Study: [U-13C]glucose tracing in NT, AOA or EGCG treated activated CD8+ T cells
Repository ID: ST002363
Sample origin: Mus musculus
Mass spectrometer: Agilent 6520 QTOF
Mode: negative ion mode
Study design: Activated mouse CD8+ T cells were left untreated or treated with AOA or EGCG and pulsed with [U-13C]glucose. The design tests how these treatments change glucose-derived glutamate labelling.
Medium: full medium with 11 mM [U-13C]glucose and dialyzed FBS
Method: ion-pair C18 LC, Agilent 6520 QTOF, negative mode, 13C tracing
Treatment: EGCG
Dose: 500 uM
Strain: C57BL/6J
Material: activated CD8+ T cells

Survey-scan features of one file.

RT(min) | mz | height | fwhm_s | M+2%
5.52 | 1299.821 | 2.4e3 | 3 | -
5.52 | 1223.891 | 2.1e3 | 3 | -
5.52 | 712.359 | 2.1e3 | 3 | -
5.52 | 926.160 | 2.1e3 | 3 | -
5.52 | 860.221 | 2.0e3 | 4 | -
5.52 | 488.563 | 1.9e3 | 3 | -
5.52 | 564.513 | 1.4e3 | 3 | -
5.52 | 1297.825 | 1.4e3 | 3 | -
5.52 | 742.325 | 1.4e3 | 3 | -
5.52 | 1041.058 | 1.4e3 | 3 | 89
5.52 | 1377.752 | 1.3e3 | 3 | 85
5.52 | 1114.991 | 1.2e3 | 2 | 94
5.52 | 966.125 | 1.2e3 | 2 | -
5.52 | 1040.061 | 1.2e3 | 3 | -
5.52 | 1375.753 | 1.1e3 | 3 | -
5.52 | 338.690 | 3.5e3 | 4 | -
5.52 | 1225.884 | 3.3e3 | 3 | -
5.52 | 562.490 | 2.6e3 | 4 | -
5.52 | 186.918 | 2.5e3 | 14 | -
5.52 | 819.259 | 2.2e3 | 3 | 61
5.52 | 816.261 | 1.9e3 | 3 | -
5.52 | 1233.881 | 1.5e3 | 3 | -
5.52 | 1079.020 | 1.3e3 | 2 | 85
5.52 | 774.300 | 1.1e3 | 3 | -
5.52 | 741.329 | 1.1e3 | 3 | -
5.53 | 340.724 | 1.5e3 | 3 | -
5.54 | 199.805 | 1.2e3 | 4 | -
5.57 | 248.973 | 1.6e3 | 8 | -
5.57 | 134.892 | 1.1e3 | 1 | -
5.57 | 492.589 | 2.8e3 | 5 | -
5.57 | 340.729 | 2.3e3 | 5 | -
5.58 | 490.591 | 2.4e3 | 5 | -
5.58 | 566.522 | 2.2e3 | 5 | -
5.58 | 640.454 | 2.0e3 | 5 | -
5.58 | 416.659 | 1.8e3 | 5 | -
5.58 | 208.064 | 1.4e3 | 4 | -
5.58 | 714.386 | 1.9e3 | 4 | -
5.58 | 716.382 | 1.7e3 | 5 | -
5.58 | 494.586 | 1.6e3 | 5 | -
5.58 | 712.375 | 1.5e3 | 4 | -
5.59 | 342.727 | 3.1e3 | 5 | -
5.59 | 268.794 | 2.5e3 | 5 | -
5.59 | 266.796 | 2.1e3 | 5 | -
5.59 | 568.520 | 1.8e3 | 5 | -
5.59 | 642.452 | 1.6e3 | 5 | -
5.59 | 179.056 | 1.5e3 | 5 | -
5.59 | 718.382 | 1.1e3 | 5 | -
5.59 | 564.522 | 1.9e3 | 5 | -
5.59 | 638.449 | 1.6e3 | 5 | -
5.59 | 1014.107 | 1.4e3 | 5 | -
5.59 | 864.258 | 1.2e3 | 2 | -
5.59 | 788.311 | 1.6e3 | 5 | -
5.59 | 418.657 | 1.5e3 | 5 | -
5.59 | 134.894 | 1.3e3 | 3 | -
5.59 | 864.247 | 1.3e3 | 5 | -
5.60 | 120.928 | 2.9e3 | 6 | -
5.60 | 1012.099 | 1.7e3 | 6 | -
5.60 | 344.724 | 2.4e3 | 5 | -
5.60 | 790.316 | 1.6e3 | 5 | -
5.60 | 783.296 | 1.2e3 | 7 | -
5.61 | 1010.088 | 2.9e3 | 6 | -
5.61 | 488.579 | 1.3e3 | 4 | -
5.61 | 862.243 | 1.2e3 | 5 | -
5.61 | 786.298 | 2.1e3 | 4 | -
5.62 | 779.292 | 1.2e3 | 5 | -
5.63 | 779.299 | 1.1e3 | 6 | -
5.63 | 786.286 | 1.8e3 | 3 | -
5.63 | 988.112 | 1.2e3 | 5 | -
5.64 | 205.946 | 2.2e3 | 2 | -
5.64 | 318.720 | 1.6e3 | 3 | -
5.64 | 488.562 | 1.2e3 | 2 | -
5.65 | 712.353 | 1.3e3 | 2 | -
5.66 | 636.425 | 2.1e3 | 7 | -
5.67 | 113.080 | 1.2e3 | 1 | -
5.67 | 188.826 | 1.1e3 | 4 | -
5.68 | 318.724 | 1.8e3 | 2 | -
5.68 | 464.589 | 1.2e3 | 5 | -
5.68 | 316.724 | 2.2e3 | 6 | -
5.68 | 242.792 | 1.5e3 | 5 | -
5.68 | 466.587 | 1.1e3 | 6 | -
5.68 | 540.520 | 1.2e3 | 6 | -
5.69 | 314.726 | 1.4e3 | 5 | -
5.72 | 201.801 | 1.5e3 | 7 | -
5.72 | 174.839 | 1.1e3 | 8 | -
5.73 | 134.864 | 1.6e3 | 7 | -
5.73 | 134.890 | 1.3e3 | 8 | -
5.77 | 179.055 | 2.6e3 | 6 | -
5.78 | 113.989 | 2.9e3 | 9 | -
5.78 | 164.836 | 4.0e3 | 7 | -
5.79 | 226.981 | 1.4e3 | 7 | -
5.80 | 132.867 | 1.2e3 | 8 | -
5.80 | 215.032 | 3.8e3 | 4 | 40
5.80 | 1033.990 | 1.4e3 | 8 | -
5.81 | 248.972 | 2.4e3 | 9 | -
5.82 | 958.976 | 1.2e3 | 8 | -
5.84 | 885.369 | 1.4e3 | 1 | -
5.85 | 218.875 | 2.4e3 | 3 | -
5.85 | 392.748 | 1.7e3 | 2 | -
5.87 | 969.303 | 2.3e3 | 7 | -
5.87 | 742.471 | 2.1e3 | 6 | -
5.87 | 614.558 | 2.9e3 | 7 | -
5.87 | 769.449 | 1.9e3 | 7 | -
5.87 | 744.485 | 1.2e3 | 3 | -
5.87 | 851.388 | 2.5e3 | 6 | -
5.87 | 913.346 | 2.3e3 | 3 | -
5.87 | 681.514 | 2.1e3 | 7 | -
5.87 | 587.576 | 1.6e3 | 7 | -
5.87 | 1092.225 | 1.2e3 | 1 | -
5.87 | 1149.185 | 1.1e3 | 3 | -
5.87 | 1290.076 | 1.1e3 | 6 | -
5.88 | 908.347 | 3.4e3 | 7 | -
5.88 | 971.301 | 2.6e3 | 7 | -
5.88 | 1114.200 | 1.4e3 | 5 | -
5.88 | 967.304 | 1.4e3 | 6 | -
5.88 | 788.434 | 1.4e3 | 7 | -
5.88 | 1119.199 | 1.4e3 | 7 | -
5.88 | 978.310 | 1.3e3 | 6 | -
5.88 | 1025.264 | 1.1e3 | 6 | -
5.89 | 826.404 | 3.0e3 | 7 | -
5.89 | 884.363 | 2.8e3 | 7 | -
5.89 | 886.367 | 1.7e3 | 7 | -
5.89 | 645.536 | 1.6e3 | 7 | -
5.89 | 918.343 | 1.6e3 | 4 | -
5.89 | 1022.269 | 1.4e3 | 7 | -
5.89 | 791.433 | 1.2e3 | 6 | -
5.89 | 1266.093 | 1.1e3 | 7 | -
5.89 | 825.405 | 3.5e3 | 7 | -
5.89 | 793.428 | 3.4e3 | 6 | -
5.89 | 848.390 | 2.6e3 | 7 | -
5.89 | 675.514 | 2.3e3 | 7 | -
5.89 | 1002.282 | 1.8e3 | 6 | -
5.89 | 1262.092 | 1.5e3 | 7 | -
5.89 | 1203.137 | 1.4e3 | 6 | -
5.89 | 1173.158 | 1.3e3 | 6 | -
5.89 | 590.572 | 4.3e3 | 7 | -
5.89 | 966.307 | 3.9e3 | 7 | -
5.89 | 1318.054 | 2.4e3 | 7 | -
5.89 | 1056.243 | 1.8e3 | 6 | -
5.89 | 705.490 | 1.5e3 | 6 | -
5.89 | 1497.926 | 1.3e3 | 6 | -
5.90 | 679.508 | 4.0e3 | 6 | -
5.90 | 763.451 | 2.5e3 | 6 | -
5.90 | 880.367 | 2.3e3 | 6 | -
5.90 | 1117.198 | 2.0e3 | 6 | -
5.90 | 943.322 | 2.0e3 | 7 | -
5.90 | 1084.222 | 1.9e3 | 6 | -
5.90 | 1031.260 | 1.8e3 | 6 | -
5.90 | 938.327 | 1.7e3 | 6 | -
5.90 | 795.426 | 4.1e3 | 7 | -
5.90 | 764.449 | 4.1e3 | 6 | -
5.90 | 732.473 | 3.4e3 | 7 | -
5.90 | 911.343 | 3.0e3 | 7 | -
5.90 | 392.745 | 1.8e3 | 4 | -
5.90 | 1174.158 | 1.6e3 | 6 | -
5.90 | 1439.968 | 1.6e3 | 6 | -
5.90 | 1326.049 | 1.6e3 | 7 | -
5.90 | 879.368 | 1.4e3 | 6 | -
5.90 | 1061.240 | 1.3e3 | 6 | -
5.90 | 996.286 | 1.1e3 | 6 | -
5.91 | 1034.258 | 3.1e3 | 6 | -
5.91 | 1144.178 | 2.5e3 | 6 | -
5.91 | 1204.135 | 2.1e3 | 6 | -
5.91 | 1087.218 | 1.9e3 | 6 | -
5.91 | 1380.009 | 1.8e3 | 6 | -
5.91 | 1147.176 | 1.8e3 | 7 | -
5.91 | 1378.011 | 1.7e3 | 6 | -
5.91 | 1232.117 | 1.6e3 | 6 | 100
5.91 | 1003.283 | 1.3e3 | 7 | -
5.91 | 1177.153 | 1.3e3 | 7 | -
5.91 | 1321.053 | 1.2e3 | 6 | -
5.91 | 767.447 | 3.6e3 | 7 | -
5.91 | 797.426 | 3.2e3 | 7 | -
5.91 | 881.366 | 3.0e3 | 6 | -
5.91 | 822.409 | 2.9e3 | 6 | -
5.91 | 1148.175 | 2.4e3 | 7 | -
5.91 | 707.488 | 2.2e3 | 7 | -
5.91 | 821.410 | 2.0e3 | 6 | -
5.91 | 672.517 | 1.9e3 | 7 | -
5.91 | 1115.199 | 1.7e3 | 7 | -
5.92 | 824.406 | 4.3e3 | 6 | -
5.92 | 882.365 | 3.8e3 | 6 | -
5.92 | 274.793 | 3.1e3 | 7 | -
5.92 | 885.364 | 2.5e3 | 6 | -
5.92 | 998.282 | 2.5e3 | 6 | 98
5.92 | 827.407 | 2.0e3 | 7 | -
5.92 | 1202.137 | 1.8e3 | 6 | -
5.92 | 1118.198 | 1.6e3 | 7 | -
5.92 | 1263.093 | 1.5e3 | 6 | 73
5.92 | 156.878 | 1.5e3 | 7 | -
5.92 | 594.574 | 1.4e3 | 2 | -
5.92 | 1208.135 | 1.3e3 | 7 | -
5.92 | 737.468 | 4.1e3 | 7 | -
5.92 | 589.573 | 4.0e3 | 7 | -
5.92 | 651.530 | 3.5e3 | 7 | -
5.92 | 1322.049 | 3.3e3 | 7 | -
5.92 | 941.323 | 3.0e3 | 6 | -
5.92 | 332.752 | 2.7e3 | 7 | -
5.92 | 802.435 | 2.5e3 | 6 | -
5.92 | 1057.241 | 2.4e3 | 6 | 86
5.92 | 593.575 | 2.2e3 | 6 | -
